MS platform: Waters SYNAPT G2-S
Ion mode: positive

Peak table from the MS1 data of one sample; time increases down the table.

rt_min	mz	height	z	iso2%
8.42	244.092	5.2e2	-	-
8.42	260.075	4.6e2	-	-
8.42	420.162	4.5e2	-	-
8.42	355.147	4.4e2	-	-
8.42	241.082	4.4e2	-	-
8.42	184.060	4.3e2	-	-
8.42	225.086	4.2e2	-	-
8.43	114.066	1.5e3	-	-
8.43	347.154	1.3e3	-	-
8.43	231.097	1.1e3	-	-
8.43	544.133	1.1e3	1	-
8.43	116.071	1.0e3	-	-
8.43	309.165	8.8e2	-	-
8.43	610.280	8.3e2	1	-
8.43	291.154	7.5e2	-	-
8.43	348.067	7.4e2	-	-
8.43	288.117	7.1e2	-	-
8.43	262.103	6.1e2	-	-
8.43	198.087	5.6e2	-	-
8.43	173.056	5.2e2	-	-
8.43	158.128	5.2e2	-	-
8.43	247.092	4.7e2	-	-
8.43	411.102	4.1e2	-	-
8.43	295.095	4.0e2	-	-
8.45	145.049	2.4e3	-	-
8.45	184.097	1.0e3	-	-
8.45	242.078	8.2e2	-	-
8.45	278.087	7.6e2	-	-
8.45	202.108	5.9e2	-	-
8.45	198.075	5.4e2	-	-
8.45	256.082	4.7e2	-	-
8.45	279.092	4.4e2	-	-
8.47	260.087	1.4e3	-	-
8.47	206.044	9.7e2	-	-
8.47	625.111	7.6e2	-	-
8.47	255.101	6.9e2	-	-
8.47	568.150	6.3e2	-	-
8.47	342.137	5.2e2	-	-
8.47	289.091	5.0e2	-	-
8.47	480.132	4.7e2	-	-
8.47	227.090	4.0e2	-	-
8.48	294.959	1.5e3	-	-
8.48	374.127	9.1e2	-	-
8.48	321.080	5.3e2	-	-
8.50	192.050	2.0e3	-	-
8.50	161.970	8.0e2	-	-
8.50	139.003	4.5e2	-	-
8.52	737.504	1.0e3	-	-
8.52	465.924	7.8e2	-	-
8.52	637.194	6.8e2	-	-
8.52	350.931	6.7e2	-	-
8.52	580.916	6.3e2	-	-
8.52	795.998	5.4e2	-	-
8.54	522.200	2.1e3	1	-
8.54	672.594	8.9e2	-	-
8.54	712.947	6.6e2	-	-
8.54	752.187	6.1e2	1	24
8.54	788.590	4.0e2	-	-
8.55	480.003	1.2e3	-	-
8.55	230.994	1.0e3	-	-
8.55	252.964	8.8e2	-	-
8.55	460.981	8.0e2	-	-
8.55	250.017	8.0e2	-	-
8.55	845.085	8.0e2	1	-
8.55	479.005	7.2e2	-	-
8.55	708.491	6.9e2	1	-
8.55	765.988	5.8e2	-	-
8.55	505.174	5.6e2	-	-
8.55	651.994	4.9e2	2	-
8.55	711.987	4.6e2	-	-
8.55	557.599	4.0e2	1	-
8.57	651.494	2.2e3	1	-
8.57	575.974	1.0e3	-	-
8.57	487.164	9.1e2	-	-
8.57	690.969	7.2e2	-	-
8.57	365.011	5.6e2	-	-
8.57	728.921	5.5e2	-	-
8.57	593.500	5.2e2	-	-
8.57	766.993	4.9e2	-	-
8.57	826.979	4.0e2	-	-
8.59	730.089	9.9e2	1	-
8.59	615.094	7.3e2	1	-
8.59	650.994	5.6e2	-	-
8.59	156.066	5.4e2	-	-
8.59	346.125	5.1e2	-	-
8.59	695.919	4.2e2	-	-
8.60	221.076	9.9e2	-	-
8.60	823.494	4.5e2	-	-
8.60	610.287	4.3e2	-	-
8.65	271.103	1.8e3	1	-
8.65	253.092	6.3e2	-	-
8.65	712.953	6.2e2	-	-
8.65	254.076	6.1e2	-	-
8.68	173.021	7.7e2	-	-
8.68	375.221	4.1e2	-	-
8.70	151.983	1.8e3	-	-
8.70	122.027	6.9e2	-	-
8.70	120.011	5.6e2	-	-
8.72	195.026	5.5e2	-	-
8.72	363.165	4.5e2	1	-
8.74	261.036	4.9e2	-	-
8.75	335.072	1.4e3	-	-
8.79	273.142	5.0e2	-	-
8.80	221.076	1.4e3	-	-
8.80	130.050	1.3e3	-	-
8.80	175.071	6.7e2	-	-
8.80	106.049	6.2e2	-	-
8.82	203.065	1.2e3	-	-
8.84	158.128	2.0e3	-	-
8.84	259.140	6.2e2	-	-
8.84	262.140	5.0e2	-	-
8.84	262.102	4.4e2	-	-
8.86	260.087	1.2e3	-	-
8.86	114.066	7.5e2	-	-
8.86	248.087	6.5e2	-	-
8.86	273.117	5.8e2	-	-
8.86	133.097	4.9e2	-	-
8.86	115.086	4.1e2	-	-
8.90	259.128	1.5e3	1	-
8.90	279.154	1.2e3	-	-
8.90	364.062	1.2e3	1	-
8.90	277.139	1.1e3	-	-
8.90	332.143	8.4e2	-	-
8.90	158.092	7.7e2	-	-
8.90	533.217	7.4e2	-	-
8.90	110.060	5.0e2	-	-
8.92	172.108	7.1e2	-	-
8.92	328.124	6.3e2	-	-
8.94	287.134	2.3e3	1	-
8.94	426.137	1.6e3	-	-
8.94	364.064	8.5e2	1	-
8.95	112.050	1.8e3	-	-
8.95	255.133	1.8e3	1	-
8.95	347.154	8.1e2	-	-
8.95	238.155	4.2e2	-	-
8.97	262.101	5.0e2	-	-
8.99	540.166	5.5e2	1	-
8.99	337.171	5.2e2	-	-
9.00	279.685	1.7e3	2	-
9.00	319.125	5.5e2	-	-
9.00	124.087	5.1e2	-	-
9.00	320.162	4.3e2	-	-
9.00	301.112	4.0e2	-	-
9.02	180.102	1.7e3	1	-
9.02	489.110	4.0e2	-	-
9.04	400.149	4.5e2	-	-
9.04	247.106	4.3e2	-	-
9.06	138.054	9.0e2	-	-
9.07	298.096	1.5e3	1	-
9.07	136.062	5.0e2	-	-
9.07	458.127	4.2e2	-	-
9.09	410.164	2.1e3	1	-
9.09	358.113	1.9e3	-	-
9.09	182.081	1.5e3	-	-
9.09	268.165	1.3e3	1	-
9.09	248.112	5.4e2	-	-
9.09	170.092	4.2e2	-	-
9.09	303.064	4.2e2	-	-
9.11	142.049	8.4e2	-	-
9.11	236.149	5.5e2	-	-
9.11	137.045	4.9e2	-	-
9.11	160.060	4.7e2	-	-
9.12	540.161	5.6e2	-	-
9.14	134.027	2.3e3	-	-
9.14	223.074	2.2e3	1	-
9.14	189.086	7.1e2	-	-
9.14	135.030	4.5e2	-	-
9.17	672.194	1.2e3	-	-
9.17	688.169	1.1e3	-	-
9.17	206.045	7.6e2	-	-
9.17	271.038	7.4e2	-	-
9.17	197.044	5.6e2	-	-
9.17	325.109	4.9e2	-	-
9.17	272.076	4.7e2	-	-
9.17	215.053	4.3e2	-	-
9.19	290.086	2.1e3	1	-
9.19	243.043	1.8e3	-	-
9.19	289.048	1.8e3	-	-
9.19	308.097	1.4e3	1	-
9.19	307.059	9.8e2	-	-
9.19	470.148	7.7e2	-	-
9.19	214.016	6.3e2	-	-
9.19	688.163	5.3e2	-	-
9.19	200.037	4.8e2	-	-
9.19	321.128	4.1e2	-	-
9.19	265.137	4.0e2	-	-
9.20	204.086	7.0e2	-	-
9.20	213.122	4.7e2	-	-
9.22	838.296	1.6e3	1	-
9.22	186.022	1.4e3	-	-
9.22	249.144	1.3e3	-	-
9.22	819.284	1.2e3	1	-
9.22	128.034	8.6e2	-	-
9.22	270.010	5.3e2	-	-
9.22	249.082	5.1e2	-	-
9.22	684.198	4.6e2	-	-
9.24	349.135	7.2e2	1	-
9.24	314.034	7.0e2	-	-
9.24	278.086	6.1e2	-	-
9.24	495.094	5.9e2	-	-
